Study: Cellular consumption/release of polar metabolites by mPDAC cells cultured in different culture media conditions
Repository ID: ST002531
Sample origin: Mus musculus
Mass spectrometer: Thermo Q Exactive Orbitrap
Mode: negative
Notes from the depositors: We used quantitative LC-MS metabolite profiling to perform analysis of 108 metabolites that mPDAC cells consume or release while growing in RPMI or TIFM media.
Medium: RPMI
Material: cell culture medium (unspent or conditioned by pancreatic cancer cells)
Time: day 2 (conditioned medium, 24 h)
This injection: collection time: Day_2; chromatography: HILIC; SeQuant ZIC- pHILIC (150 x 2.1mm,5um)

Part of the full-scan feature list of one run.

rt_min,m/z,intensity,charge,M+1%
7.22,85.183,2.3e4,-,-
7.22,86.409,2.3e4,-,-
7.22,87.592,2.3e4,-,-
7.22,93.443,2.2e4,-,-
7.22,85.172,2.0e4,-,-
7.22,74.531,1.9e4,-,-
7.24,133.048,1.8e5,-,-
7.24,135.057,1.2e5,-,-
7.24,134.050,9.8e4,-,-
7.24,133.059,6.5e4,-,-
7.24,174.042,5.2e4,-,-
7.24,301.044,4.4e4,-,-
7.24,250.852,4.3e4,-,-
7.24,74.216,3.6e4,-,-
7.24,350.358,3.5e4,-,-
7.24,131.045,3.4e4,-,-
7.24,384.523,3.4e4,-,-
7.24,98.806,3.3e4,-,-
7.24,115.938,3.1e4,-,-
7.24,99.418,2.6e4,-,-
7.24,74.211,2.3e4,-,-
7.24,82.637,1.9e4,-,-
7.26,128.024,2.0e5,-,-
7.26,128.044,1.4e5,-,-
7.26,201.115,7.3e4,-,-
7.26,91.001,5.2e4,-,-
7.26,280.065,4.2e4,-,-
7.26,80.975,2.7e4,-,-
7.26,176.458,2.4e4,-,-
7.26,74.193,2.4e4,-,-
7.26,115.948,2.3e4,-,-
7.26,103.899,2.1e4,-,-
7.26,105.986,2.0e4,-,-
7.26,131.044,2.0e4,-,-
7.28,128.074,7.3e4,-,-
7.28,116.073,6.1e4,-,-
7.28,141.987,5.9e4,-,-
7.28,294.403,3.6e4,-,-
7.28,113.000,3.3e4,-,-
7.28,365.138,3.3e4,-,-
7.28,159.561,3.2e4,-,-
7.28,191.033,2.5e4,-,-
7.30,218.006,5.5e4,-,-
7.30,115.922,2.8e4,-,-
7.34,88.005,1.1e5,-,-
7.34,297.000,1.1e5,-,-
7.34,196.024,9.6e4,-,-
7.34,308.019,7.4e4,-,-
7.34,309.016,5.1e4,-,-
7.34,163.083,3.9e4,-,-
7.34,229.042,3.0e4,-,-
7.34,306.016,2.6e4,-,-
7.36,384.998,6.7e4,-,-
7.36,256.088,5.4e4,-,-
7.38,84.991,1.3e5,-,-
7.38,194.097,6.5e4,-,-
7.38,187.074,5.4e4,-,-
7.38,150.964,3.3e4,-,-
7.38,152.979,2.8e4,-,-
7.38,107.017,2.2e4,-,-
7.40,112.986,1.0e5,-,-
7.40,457.958,2.9e4,-,-
7.40,127.898,2.0e4,-,-
7.42,190.957,4.5e4,-,-
7.42,128.981,3.7e4,-,-
7.42,159.498,3.2e4,-,-
7.42,193.301,2.9e4,-,-
7.42,326.911,2.7e4,-,-
7.44,317.998,2.2e5,1,7
7.44,149.048,1.8e5,-,-
7.44,88.005,1.4e5,-,-
7.44,126.021,1.2e5,-,-
7.44,273.885,1.1e5,-,-
7.44,151.064,7.0e4,-,-
7.44,119.036,5.9e4,-,-
7.44,131.037,5.2e4,-,-
7.44,323.015,4.2e4,-,-
7.44,79.031,4.2e4,-,-
7.44,395.976,3.9e4,-,-
7.44,159.060,3.6e4,-,-
7.44,118.967,2.4e4,-,-
7.44,94.984,2.4e4,-,-
7.44,256.929,2.3e4,-,-
7.44,266.080,2.3e4,-,-
7.46,137.037,2.2e5,-,-
7.46,176.004,1.7e5,-,-
7.46,320.014,8.4e4,-,-
7.46,136.041,5.3e4,-,-
7.46,278.932,5.0e4,-,-
7.46,349.970,4.9e4,-,-
7.46,219.965,2.7e4,-,-
7.46,338.898,1.9e4,-,-
7.48,124.992,1.8e5,-,-
7.48,196.905,8.7e4,-,-
7.48,220.962,2.7e4,-,-
7.50,298.959,7.4e4,-,-
7.50,414.879,3.9e4,-,-
7.50,189.042,2.6e4,-,-
7.50,181.909,2.3e4,-,-
7.50,352.861,2.2e4,-,-
7.52,161.068,5.9e4,-,-
7.52,274.882,5.3e4,-,-
7.52,243.064,4.3e4,-,-
7.52,127.949,4.3e4,-,-
7.52,173.083,3.8e4,-,-
7.52,252.094,2.4e4,-,-
7.52,182.059,2.3e4,-,-
7.52,667.955,2.2e4,-,-
7.52,176.896,1.9e4,-,-
7.52,474.846,1.9e4,-,-
7.54,76.971,1.9e5,-,-
7.54,135.946,6.8e4,-,-
7.54,179.087,2.5e4,-,-
7.54,489.070,2.0e4,-,-
7.54,255.883,1.9e4,-,-
7.56,350.863,1.1e5,1,30
7.56,259.078,9.0e4,-,-
7.56,433.044,2.8e4,-,-
7.56,412.095,2.6e4,-,-
7.56,428.841,2.4e4,-,-
7.58,172.993,8.4e4,-,-
7.58,346.959,4.8e4,-,-
7.58,103.023,2.5e4,-,-
7.58,275.937,2.2e4,-,-
7.58,335.013,2.1e4,-,-
7.58,100.005,2.0e4,-,-
7.60,94.978,6.3e4,-,-
7.60,143.072,2.5e4,-,-
7.60,365.991,2.2e4,-,-
7.62,166.027,2.0e5,-,-
7.62,199.039,1.2e5,-,-
7.62,263.146,8.1e4,-,-
7.62,373.006,5.5e4,-,-
7.62,159.068,3.5e4,-,-
7.62,115.005,3.4e4,-,-
7.62,339.994,3.2e4,-,-
7.62,337.901,2.2e4,-,-
7.62,368.874,2.1e4,-,-
7.62,261.139,1.9e4,-,-
7.62,215.069,1.9e4,-,-
7.62,420.858,1.9e4,-,-
7.64,171.068,1.6e5,-,-
7.64,241.107,5.8e4,-,-
7.64,134.974,2.8e4,-,-
7.64,499.153,2.4e4,-,-
7.64,865.192,1.9e4,-,-
7.66,157.027,5.1e4,-,-
7.66,270.113,3.7e4,-,-
7.66,336.010,3.6e4,-,-
7.66,94.973,3.4e4,-,-
7.66,291.038,3.1e4,-,-
7.66,116.067,2.6e4,-,-
7.66,116.060,2.1e4,-,-
7.68,114.057,1.4e5,-,-
7.68,162.044,1.1e5,-,-
7.68,336.901,9.2e4,-,-
7.68,298.916,7.5e4,-,-
7.68,122.969,6.0e4,-,-
7.68,94.990,4.1e4,-,-
7.68,94.974,3.6e4,-,-
7.68,107.935,3.2e4,-,-
7.68,160.951,2.5e4,-,-
7.68,206.952,2.3e4,-,-
7.68,662.401,2.3e4,-,-
7.70,140.920,3.0e4,-,-
7.70,215.058,2.4e4,-,-
7.70,297.920,2.2e4,-,-
7.70,240.145,2.1e4,-,-
7.70,204.915,1.9e4,-,-
7.72,368.017,3.8e4,-,-
7.72,212.061,3.0e4,-,-
7.72,159.506,2.8e4,-,-
7.72,117.070,2.4e4,-,-
7.74,290.039,2.3e5,-,-
7.74,192.913,1.1e5,-,-
7.74,186.079,6.6e4,-,-
7.74,249.105,4.4e4,-,-
7.74,116.077,3.7e4,-,-
7.74,406.906,3.1e4,-,-
7.74,209.936,2.9e4,-,-
7.74,339.107,2.4e4,-,-
7.74,865.178,2.1e4,-,-
7.76,80.012,9.2e4,-,-
7.76,458.063,4.2e4,-,-
7.76,332.862,3.5e4,-,-
7.76,423.072,2.5e4,-,-
7.76,94.993,2.2e4,-,-
7.76,211.099,2.0e4,-,-
7.76,380.085,1.9e4,-,-
7.76,292.036,1.9e4,-,-
7.78,198.956,1.3e5,-,-
7.78,228.934,5.5e4,-,-
7.78,528.055,5.0e4,1,28
7.78,370.872,3.8e4,-,-
7.78,194.941,3.5e4,-,-
7.78,233.976,3.0e4,-,-
7.78,330.864,3.0e4,-,-
7.78,523.382,2.0e4,-,-
7.78,436.861,2.0e4,-,-
7.80,151.027,2.1e5,1,9
7.80,411.093,1.1e5,-,-
7.80,94.984,6.6e4,-,-
7.80,286.914,4.7e4,-,-
7.80,362.061,4.1e4,-,-
7.80,208.061,2.9e4,-,-
7.80,298.093,2.7e4,-,-
7.80,87.046,2.2e4,-,-
7.80,185.966,2.1e4,-,-
7.82,277.966,7.0e4,-,-
7.82,135.946,6.5e4,-,-
7.82,358.883,3.8e4,-,-
7.82,156.044,3.6e4,-,-
7.82,312.901,3.5e4,-,-
7.82,156.945,2.8e4,-,-
7.82,294.906,2.8e4,-,-
7.82,164.985,2.5e4,-,-
7.82,314.933,2.3e4,-,-
7.82,474.846,1.9e4,-,-
7.84,76.971,2.2e5,-,-
7.84,254.884,1.4e5,-,-
7.84,233.926,8.5e4,-,-
7.84,234.923,5.3e4,-,-
7.84,101.025,4.9e4,-,-
7.84,155.948,3.0e4,-,-
7.86,310.905,2.2e5,-,-
7.86,252.886,1.4e5,-,-
7.86,313.933,1.1e5,-,-
7.86,210.933,9.1e4,-,-
7.86,236.955,6.3e4,1,27
7.86,311.904,4.5e4,-,-
7.86,184.970,4.2e4,-,-
7.86,485.137,2.9e4,-,-
7.86,637.987,2.6e4,-,-
7.86,137.992,2.3e4,-,-
7.86,145.985,2.2e4,-,-
7.86,136.938,2.1e4,-,-
7.88,174.956,2.4e5,-,-
7.88,292.894,7.4e4,-,-
7.88,335.905,2.7e4,-,-
7.88,178.075,2.2e4,-,-
7.88,293.893,2.1e4,-,-
7.88,288.911,2.0e4,-,-
7.88,329.974,1.9e4,-,-
7.90,197.960,4.3e4,-,-
7.90,290.896,4.0e4,-,-
7.90,424.006,3.0e4,-,-
7.90,200.097,2.7e4,-,-
7.92,208.936,2.0e5,-,-
7.92,355.069,6.6e4,-,-
7.92,237.952,4.8e4,-,-
7.92,320.898,3.8e4,-,-
7.92,120.050,3.5e4,-,-
7.92,347.025,3.1e4,-,-
7.92,220.938,2.9e4,-,-
7.92,398.876,2.8e4,-,-
7.94,288.023,1.5e5,-,-
7.94,162.962,4.3e4,-,-
7.94,116.036,2.5e4,-,-
7.94,122.026,2.3e4,-,-
7.94,157.125,2.1e4,-,-
7.94,257.927,2.0e4,-,-
7.96,187.099,1.3e5,-,-
7.96,188.941,8.6e4,-,-
7.96,166.959,6.3e4,-,-
7.96,210.046,2.7e4,-,-
7.96,199.956,2.3e4,-,-
7.98,293.040,4.5e4,-,-
7.98,113.025,2.0e4,-,-
8.00,123.990,2.8e4,-,-
8.00,157.052,2.7e4,-,-
8.00,493.987,2.6e4,-,-
8.00,156.007,2.5e4,-,-
8.02,337.036,1.9e5,-,-
8.02,416.010,1.1e5,1,30
8.02,184.063,8.7e4,-,-
8.02,118.070,8.1e4,-,-
8.02,340.028,5.8e4,-,-
8.02,191.021,4.2e4,-,-
8.02,433.198,3.8e4,-,-
8.02,139.977,3.0e4,-,-
8.02,143.072,2.6e4,-,-
8.02,289.108,2.3e4,-,-
8.04,276.160,1.6e5,-,-
8.04,301.128,1.3e5,-,-
8.04,120.068,6.8e4,-,-
8.04,276.014,5.9e4,-,-
8.04,290.090,5.4e4,-,-
8.04,290.140,5.1e4,-,-
8.04,284.026,5.1e4,-,-
8.04,115.004,4.6e4,-,-
8.04,91.031,3.6e4,-,-
8.04,170.084,2.7e4,-,-
8.04,164.037,2.7e4,-,-
8.06,96.010,1.1e5,-,-
8.06,163.114,6.7e4,-,-
8.06,133.993,4.3e4,-,-
8.06,152.004,4.2e4,-,-
8.06,205.875,4.2e4,-,-
8.06,114.935,4.0e4,-,-
8.06,137.025,2.4e4,-,-
8.06,130.052,2.3e4,-,-
8.08,285.123,2.4e5,-,-
8.08,164.075,1.8e5,-,-
8.08,136.052,8.6e4,-,-
8.08,282.036,8.0e4,-,-
8.08,293.178,7.5e4,-,-
8.08,140.073,7.4e4,-,-
8.08,334.981,4.7e4,-,-
8.08,304.018,4.3e4,-,-
8.08,270.140,3.5e4,-,-
8.08,85.174,3.4e4,-,-
8.08,199.002,3.2e4,-,-
8.08,100.934,2.3e4,-,-
8.10,183.969,7.2e4,-,-
8.10,98.813,5.4e4,-,-
8.10,167.017,5.4e4,-,-
8.10,74.215,4.5e4,-,-
8.10,74.211,4.2e4,-,-
8.10,94.990,4.0e4,-,-
8.10,85.250,3.8e4,-,-
8.12,156.057,1.4e5,-,-
8.12,159.500,1.3e5,-,-
8.12,321.205,9.3e4,-,-
8.12,261.086,8.0e4,-,-
8.12,117.930,7.6e4,-,-
8.12,325.187,5.6e4,-,-
8.12,118.993,5.3e4,-,-
8.12,133.056,5.3e4,-,-
8.12,74.023,5.1e4,-,-
8.12,242.105,5.0e4,-,-
8.12,140.834,4.7e4,-,-
8.12,211.732,4.4e4,-,-
8.12,85.197,4.3e4,-,-
8.12,158.589,4.2e4,-,-
8.12,131.036,4.0e4,-,-
8.12,115.968,3.9e4,-,-
8.12,109.794,3.9e4,-,-
8.12,261.001,3.7e4,-,-
8.12,82.636,3.6e4,-,-
8.12,96.133,3.2e4,-,-
8.12,85.189,3.0e4,-,-
8.14,424.130,1.5e5,-,-
8.14,159.503,1.3e5,-,-
8.14,240.062,1.2e5,-,-
8.14,191.053,1.2e5,-,-
8.14,343.134,1.0e5,-,-
8.14,159.562,9.9e4,-,-
8.14,417.141,9.7e4,-,-
8.14,865.162,8.5e4,-,-
8.14,411.497,6.4e4,-,-
8.14,119.313,6.3e4,-,-
8.14,138.972,6.2e4,-,-
8.14,194.060,6.0e4,-,-
8.14,241.097,5.9e4,-,-
8.14,188.418,5.5e4,-,-
8.14,136.086,5.5e4,-,-
8.14,320.559,5.5e4,-,-
8.14,152.924,5.1e4,-,-
8.14,97.521,5.0e4,-,-
8.14,506.354,4.9e4,-,-
8.14,102.876,4.9e4,-,-
8.14,94.773,4.4e4,-,-
8.14,74.844,4.4e4,-,-
8.14,237.872,4.2e4,-,-
8.14,86.409,4.1e4,-,-
8.14,97.989,4.0e4,-,-
8.14,93.007,4.0e4,-,-
8.14,76.040,3.9e4,-,-
8.14,74.213,3.8e4,-,-
8.14,85.030,3.8e4,-,-
8.16,80.289,2.1e5,-,-
8.16,136.053,2.0e5,-,-
8.16,118.042,1.7e5,-,-
8.16,132.031,1.6e5,-,-
8.16,261.054,1.2e5,-,-
8.16,218.072,7.9e4,-,-
8.16,89.043,6.6e4,-,-
8.16,523.369,6.5e4,-,-
8.16,384.523,6.4e4,-,-
8.16,586.764,6.3e4,-,-
8.16,215.094,6.1e4,-,-
8.16,197.527,5.9e4,-,-
8.16,224.266,5.8e4,-,-
8.16,140.987,5.7e4,-,-
8.16,115.004,5.7e4,-,-
8.16,135.041,5.5e4,-,-
8.16,484.228,5.3e4,-,-
8.16,221.007,5.2e4,-,-
8.16,227.528,5.2e4,-,-
8.16,105.986,5.1e4,-,-
8.16,162.538,5.0e4,-,-
8.16,99.418,4.9e4,-,-
8.16,301.903,4.6e4,-,-
8.16,130.846,4.6e4,-,-
8.16,85.251,4.4e4,-,-
8.16,117.436,4.3e4,-,-
8.16,98.784,4.3e4,-,-
8.16,121.884,4.2e4,-,-
8.16,86.021,4.1e4,-,-
8.16,80.141,4.1e4,-,-
